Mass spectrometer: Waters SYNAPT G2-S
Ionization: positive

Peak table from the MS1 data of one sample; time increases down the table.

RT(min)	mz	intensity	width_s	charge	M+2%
10.60	831.579	5.8e2	5	1	-
10.60	691.484	5.1e2	9	-	-
10.60	857.716	3.9e2	16	-	-
10.60	483.220	3.5e2	57	-	-
10.62	640.535	1.6e3	3	-	-
10.62	869.703	5.6e2	26	-	-
10.62	733.511	5.6e2	17	-	-
10.62	719.532	4.2e2	21	-	-
10.62	771.552	3.8e2	8	-	-
10.62	802.643	3.7e2	47	-	-
10.62	832.572	3.5e2	7	-	-
10.63	963.710	2.9e3	4	-	-
10.63	803.527	1.8e3	8	1	-
10.63	533.317	4.8e2	8	-	-
10.63	965.721	4.3e2	4	-	-
10.63	896.776	3.4e2	7	-	-
10.65	847.554	1.7e3	8	1	20
10.65	552.483	1.1e3	7	-	-
10.65	747.556	6.6e2	10	-	-
10.65	304.299	6.5e2	15	-	-
10.65	829.677	5.9e2	7	-	-
10.65	717.505	4.1e2	17	-	-
10.67	804.529	9.2e2	11	1	-
10.67	471.287	9.0e2	20	-	-
10.67	455.313	8.5e2	19	-	-
10.67	787.551	7.2e2	8	-	-
10.67	790.642	5.7e2	7	-	-
10.67	509.457	4.4e2	26	-	-
10.67	533.303	4.2e2	15	-	-
10.67	733.549	3.5e2	9	-	-
10.67	906.258	3.4e2	11	-	-
10.69	635.488	2.9e3	8	2	-
10.69	759.501	2.3e3	9	1	-
10.69	864.589	1.7e3	9	1	-
10.69	787.561	9.3e2	6	-	-
10.69	685.437	3.5e2	6	-	-
10.70	691.490	7.1e2	11	-	-
10.70	776.543	6.8e2	17	-	-
10.70	836.762	5.6e2	7	-	-
10.70	733.538	4.3e2	14	-	-
